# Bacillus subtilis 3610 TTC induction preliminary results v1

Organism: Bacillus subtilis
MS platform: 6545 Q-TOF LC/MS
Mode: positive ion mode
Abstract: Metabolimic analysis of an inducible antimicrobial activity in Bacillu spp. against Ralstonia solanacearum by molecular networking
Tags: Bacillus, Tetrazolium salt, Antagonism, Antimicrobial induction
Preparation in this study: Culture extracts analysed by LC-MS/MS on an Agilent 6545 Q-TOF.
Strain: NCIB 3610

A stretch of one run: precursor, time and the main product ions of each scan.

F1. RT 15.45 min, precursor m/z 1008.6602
strong (>30%): 922.005 1008.660
medium (5-30%): 121.051 338.339 515.413 607.562 622.576 632.646 685.445 740.634 749.620 790.158 813.566 871.574 872.581 873.581 890.725 891.728 896.669 912.764 918.735 997.314

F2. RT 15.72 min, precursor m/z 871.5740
strong (>30%): 871.575
medium (5-30%): 338.344 368.427 515.413 593.272 622.573 623.579 663.455 664.461 678.669 684.539 684.608 708.611 710.626 711.634 735.636 750.629 784.662 795.624 812.656 862.612 863.674

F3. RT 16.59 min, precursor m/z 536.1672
strong (>30%): 149.045 281.051 415.038
medium (5-30%): 73.046 221.084 223.066 281.083 299.062 341.018 503.107 519.138
weak (<5%): 149.056 281.096 281.116 283.031 297.083 299.077 344.976 359.026 415.074 503.145 536.163

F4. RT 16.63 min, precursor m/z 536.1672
strong (>30%): 149.045 281.051 415.036 503.108 536.166
medium (5-30%): 73.047 221.085 223.063 299.062 341.018 504.108 519.140 520.439
weak (<5%): 147.066 149.067 297.084 326.967 338.341 344.975 359.026 415.074 503.152

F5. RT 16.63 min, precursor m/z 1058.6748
strong (>30%): 149.045 281.051 299.061 415.034 503.108 1058.675
medium (5-30%): 73.047 221.084 223.063 281.069 341.015 344.977 356.070 359.026 371.101 372.104 373.099 445.119 447.120 503.144 519.139 895.695

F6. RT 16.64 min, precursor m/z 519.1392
strong (>30%): 149.045 281.052 415.038
medium (5-30%): 73.047 221.083 281.085 299.064 326.965 341.018 344.975 359.027 503.108
weak (<5%): 147.065 149.068 221.099 223.062 281.100 283.031 297.086 355.069 415.092 504.110

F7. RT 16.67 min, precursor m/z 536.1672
strong (>30%): 281.052 415.037 503.108
medium (5-30%): 73.047 149.045 221.085 223.063 281.083 299.062 341.018 519.140 520.436 536.168
weak (<5%): 147.067 149.068 225.044 282.048 297.082 326.967 359.030 504.110 521.139

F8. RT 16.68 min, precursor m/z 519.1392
strong (>30%): 149.045 281.051 415.037
medium (5-30%): 73.046 149.056 221.085 223.065 281.083 283.030 299.062 341.018 344.977 503.110 519.140
weak (<5%): 73.057 149.067 225.045 267.002 326.966 359.029 415.077 503.145

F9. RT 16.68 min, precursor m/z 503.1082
strong (>30%): 149.045 281.052 415.037
medium (5-30%): 73.047 221.085 281.068 281.083 283.032 299.062 326.967 341.019 344.976 415.061 415.076 503.107
weak (<5%): 149.078 167.055 281.098 281.115 299.093 342.998 359.030

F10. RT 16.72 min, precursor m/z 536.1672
strong (>30%): 281.051 415.037 503.109
medium (5-30%): 73.047 149.045 221.085 299.062 341.018 519.140 536.167
weak (<5%): 147.066 149.068 223.064 283.030 297.082 326.967 344.978 359.029 503.149 504.109 520.138 521.135

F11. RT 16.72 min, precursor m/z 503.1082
strong (>30%): 149.045 281.051 415.037
medium (5-30%): 73.047 149.068 221.085 281.082 281.095 283.031 299.061 326.966 341.018 344.978 503.108
weak (<5%): 73.054 147.064 149.078 281.111 299.074 359.029 415.076 415.092

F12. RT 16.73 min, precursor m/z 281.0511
strong (>30%): 281.051
medium (5-30%): 73.047 265.021 266.999
weak (<5%): 73.071 75.025 83.085 107.085 109.101 119.085 149.045 149.060 210.993 221.086 223.025 225.044 229.002 248.990 265.052 265.091 267.027 267.044

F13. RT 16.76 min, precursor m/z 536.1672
strong (>30%): 281.052 415.038 503.108
medium (5-30%): 73.047 149.045 221.085 223.064 299.062 341.018 519.140 536.166
weak (<5%): 147.065 282.053 283.031 297.082 326.966 344.976 359.029 503.149 504.110 505.104 520.140

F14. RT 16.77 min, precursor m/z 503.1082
strong (>30%): 149.045 281.051 415.037
medium (5-30%): 73.047 91.057 149.069 221.085 281.083 299.062 326.966 341.017 344.975 415.062 503.107
weak (<5%): 147.066 149.079 167.056 223.064 283.031 299.078 299.088 359.031

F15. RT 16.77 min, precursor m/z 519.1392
strong (>30%): 149.045 281.051 415.037
medium (5-30%): 73.047 91.058 149.068 221.085 223.063 281.083 299.062 326.967 341.018 344.976 503.108
weak (<5%): 147.066 149.079 167.056 225.043 281.097 341.040 359.031 415.090

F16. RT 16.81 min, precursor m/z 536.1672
strong (>30%): 281.052 415.037 503.108
medium (5-30%): 73.047 149.045 221.084 281.084 299.062 341.018 519.139 536.166
weak (<5%): 147.065 149.068 223.065 283.032 297.084 326.965 344.976 359.028 503.165 504.109 520.140

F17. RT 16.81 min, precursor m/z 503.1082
strong (>30%): 149.045 281.051 415.036
medium (5-30%): 73.047 149.069 167.055 221.085 281.081 283.031 299.063 341.018 344.974 359.029 415.074 503.108
weak (<5%): 91.059 147.066 149.080 281.097 326.967 343.002 415.092

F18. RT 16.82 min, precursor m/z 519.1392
strong (>30%): 149.045 281.051 415.037
medium (5-30%): 73.047 221.085 223.065 281.081 283.030 299.061 326.966 341.019 344.977 503.108
weak (<5%): 91.057 147.066 149.069 167.056 281.113 283.049 299.077 359.028 415.071

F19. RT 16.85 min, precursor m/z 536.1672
strong (>30%): 281.051 415.037 503.108
medium (5-30%): 73.047 149.045 221.085 223.063 281.083 299.062 341.018 519.140 536.167
weak (<5%): 149.069 281.099 282.051 297.083 326.967 341.035 416.037 504.110 520.137 521.138

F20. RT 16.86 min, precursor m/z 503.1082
strong (>30%): 149.045 281.052 415.036 503.109
medium (5-30%): 73.047 91.056 149.068 221.085 281.070 281.084 299.061 341.020 344.979 359.026
weak (<5%): 177.055 221.101 223.066 281.099 283.033 299.081 326.965 415.090

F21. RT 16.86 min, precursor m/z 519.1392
strong (>30%): 73.047 149.045 281.051 415.037
medium (5-30%): 91.058 221.086 223.062 281.081 299.064 341.017 344.978 503.109
weak (<5%): 147.065 149.069 167.056 281.098 283.031 299.080 326.966 344.997 359.032 415.077

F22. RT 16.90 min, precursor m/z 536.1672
strong (>30%): 281.052 415.037 503.108 536.167
medium (5-30%): 73.047 149.045 221.085 223.064 281.082 281.097 299.062 341.018 503.150 519.140
weak (<5%): 147.066 149.055 281.114 283.031 297.082 344.977 504.108 520.141

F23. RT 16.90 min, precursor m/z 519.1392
strong (>30%): 149.045 281.052
medium (5-30%): 73.047 221.084 223.065 281.086 283.031 299.063 341.017 344.975 415.037 415.062 503.108
weak (<5%): 149.065 167.057 281.100 281.117 299.080 326.965 341.042 503.149 519.137

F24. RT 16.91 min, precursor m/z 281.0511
strong (>30%): 281.052
medium (5-30%): 73.047 149.044 265.020 266.998
weak (<5%): 73.064 109.102 121.067 121.101 149.060 151.029 209.012 221.072 221.085 225.043 229.002 254.997 265.035 265.048 266.027 267.013 267.028

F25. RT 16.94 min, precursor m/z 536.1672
strong (>30%): 281.052 415.038 503.108
medium (5-30%): 73.047 149.045 221.085 223.063 281.083 299.061 341.017 415.061 519.139 536.166
weak (<5%): 281.099 359.028 503.146 504.110 520.142

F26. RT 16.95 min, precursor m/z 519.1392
strong (>30%): 149.045 281.052 341.020 415.038
medium (5-30%): 73.047 147.065 149.067 221.084 223.065 281.069 281.083 283.033 299.064 304.724 326.968 344.975 399.004 415.057 503.110
weak (<5%): 57.070 61.011 415.075

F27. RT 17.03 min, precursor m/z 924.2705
strong (>30%): 355.071 371.102 429.090 445.120 890.725 924.271
medium (5-30%): 221.084 223.062 281.051 371.129 431.351 445.145 503.109 519.140 663.456 871.577 872.578 873.582 889.229 891.732 896.682 912.760

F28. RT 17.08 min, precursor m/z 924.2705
strong (>30%): 355.070 371.101 429.090 445.121 924.270
medium (5-30%): 223.063 281.051 297.082 371.137 429.128 503.109 519.141 663.458 710.631 813.570 871.573 872.576 873.581 889.236 890.723 891.724 913.768

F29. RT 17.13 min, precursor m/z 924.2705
strong (>30%): 355.070 371.102 429.089 445.121 924.272
medium (5-30%): 223.064 281.053 297.083 341.017 371.127 429.106 519.140 663.457 664.460 709.612 813.567 871.577 872.580 889.235 890.729 891.731 912.765

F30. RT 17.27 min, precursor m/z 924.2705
strong (>30%): 355.072 371.104 429.089 445.120 595.474 871.569 871.583 890.726
medium (5-30%): 281.050 297.080 335.258 341.015 519.143 595.494 595.512 595.533 873.707 889.231 889.245 890.771 891.707 924.269

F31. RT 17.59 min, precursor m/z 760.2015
strong (>30%): 355.070 371.101 429.088 445.121 595.474
medium (5-30%): 73.046 223.063 223.080 261.222 281.052 297.082 355.087 355.105 371.137 371.157 445.159 595.496 760.201
weak (<5%): 285.009 359.029 595.525 597.483

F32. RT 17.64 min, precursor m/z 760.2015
strong (>30%): 355.070 371.102 429.087 445.121 607.392 663.455
medium (5-30%): 59.050 223.063 281.052 341.023 355.089 371.126 371.139 371.153 445.146 495.265 551.330 551.354 593.277 607.417 663.483 663.505

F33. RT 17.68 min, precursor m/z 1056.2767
strong (>30%): 355.071 371.102 445.122 607.392 663.457 1056.272 1056.290
medium (5-30%): 57.070 223.064 281.053 341.018 371.139 372.100 429.092 429.111 495.264 519.139 551.330 607.427 663.528
weak (<5%): 503.103 872.583

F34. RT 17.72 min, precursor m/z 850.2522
strong (>30%): 355.071 371.102 445.121
medium (5-30%): 223.065 281.053 297.083 355.109 371.138 371.156 429.089 445.162 503.108 519.141 577.130 593.277 815.216 850.254
weak (<5%): 73.047 221.085 299.061 372.101 389.113

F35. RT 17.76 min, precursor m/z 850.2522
strong (>30%): 355.071 371.102 445.121 850.252
medium (5-30%): 73.047 149.045 223.065 281.051 297.083 355.106 371.136 429.090 445.160 503.109 519.139 815.214
weak (<5%): 221.085 341.019 372.101 429.130 577.127 663.456

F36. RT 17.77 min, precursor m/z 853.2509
strong (>30%): 355.070 371.102 372.102 373.099 445.120
medium (5-30%): 223.064 281.052 297.082 298.084 356.071 357.068 358.068 374.101 429.090 430.090 431.088 446.118 447.120 448.118 503.106 850.254 853.250

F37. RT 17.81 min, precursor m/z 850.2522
strong (>30%): 355.070 371.102 445.120 850.252
medium (5-30%): 221.084 223.064 281.051 297.083 341.018 355.106 371.140 429.090 445.160 503.108 519.139 815.215
weak (<5%): 73.046 149.045 372.101 415.036 577.129 663.455

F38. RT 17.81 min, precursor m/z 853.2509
strong (>30%): 355.070 371.101 372.102 373.100 445.119
medium (5-30%): 149.044 223.064 281.054 297.082 356.072 357.068 374.100 429.087 430.092 432.087 446.122 447.119 448.121 503.106 818.213 850.251 853.251

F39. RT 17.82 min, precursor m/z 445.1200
strong (>30%): 73.047 149.045 341.019 359.030 371.099 372.102
medium (5-30%): 73.055 167.054 223.064 225.044 342.022 355.072 356.072 357.068 358.063 372.115 373.101 373.118 374.100 429.089 432.085 445.120

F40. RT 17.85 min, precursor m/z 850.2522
strong (>30%): 355.070 371.102 445.121 850.252
medium (5-30%): 223.064 281.051 297.082 355.107 372.101 429.090 503.108 519.139 663.457 815.217
weak (<5%): 149.046 221.083 297.098 341.018 371.181 577.128 664.459 813.572

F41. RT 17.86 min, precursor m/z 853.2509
strong (>30%): 355.070 371.103 372.102 445.119
medium (5-30%): 223.062 281.052 297.083 341.018 356.071 357.067 371.120 371.137 373.098 374.099 429.092 445.143 446.124 447.120 448.120 503.111 850.252 853.247

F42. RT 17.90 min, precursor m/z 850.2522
strong (>30%): 355.070 371.102 445.121 850.251
medium (5-30%): 221.085 223.064 281.052 297.084 371.139 429.089 503.107 519.142 663.458 664.458 708.613 709.612 710.627 760.203 761.204 762.202 813.569 815.220

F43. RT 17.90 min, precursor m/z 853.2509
strong (>30%): 355.071 371.103 373.098 429.088 445.121
medium (5-30%): 225.062 281.050 297.081 300.080 356.068 357.069 371.126 372.102 374.102 431.083 447.114 448.123 503.109 519.137 818.211 850.251 853.249

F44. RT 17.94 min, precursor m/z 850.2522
strong (>30%): 338.343 355.070 371.103 445.119 850.250
medium (5-30%): 223.065 281.049 429.087 590.591 663.454 664.459 708.618 709.618 710.625 711.632 736.651 760.204 761.204 813.568 813.586 814.573

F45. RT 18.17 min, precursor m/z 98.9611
strong (>30%): 78.792

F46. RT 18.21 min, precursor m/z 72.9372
strong (>30%): 57.033 72.937

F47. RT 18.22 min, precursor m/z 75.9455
strong (>30%): 51.727 54.251 57.433 58.813 61.043 64.385 69.359

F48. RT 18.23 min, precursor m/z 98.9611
strong (>30%): 53.138 58.096 58.106 62.233 80.976 84.728 89.470

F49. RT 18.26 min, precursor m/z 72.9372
strong (>30%): 50.667 55.054 55.588 56.763 64.704 70.567 71.090

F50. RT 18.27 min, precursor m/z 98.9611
strong (>30%): 50.919 50.924 59.030 59.037 63.079 81.072

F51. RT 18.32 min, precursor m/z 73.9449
strong (>30%): 53.939 54.244 55.307 68.852 68.863 71.545
medium (5-30%): 71.550

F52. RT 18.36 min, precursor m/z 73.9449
strong (>30%): 53.991 56.743 60.354 61.193

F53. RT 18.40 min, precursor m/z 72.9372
strong (>30%): 72.937
medium (5-30%): 50.135 59.073 70.942

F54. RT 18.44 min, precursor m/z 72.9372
strong (>30%): 72.937

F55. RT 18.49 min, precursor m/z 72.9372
strong (>30%): 72.937
medium (5-30%): 58.500 70.941

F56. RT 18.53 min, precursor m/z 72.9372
strong (>30%): 52.509 61.274 67.645 72.937

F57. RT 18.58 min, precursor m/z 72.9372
strong (>30%): 72.937

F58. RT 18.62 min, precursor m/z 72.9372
strong (>30%): 72.937
medium (5-30%): 55.934 56.964

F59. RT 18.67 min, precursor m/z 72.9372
strong (>30%): 59.037 72.937

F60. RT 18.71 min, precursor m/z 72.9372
strong (>30%): 51.511 72.937
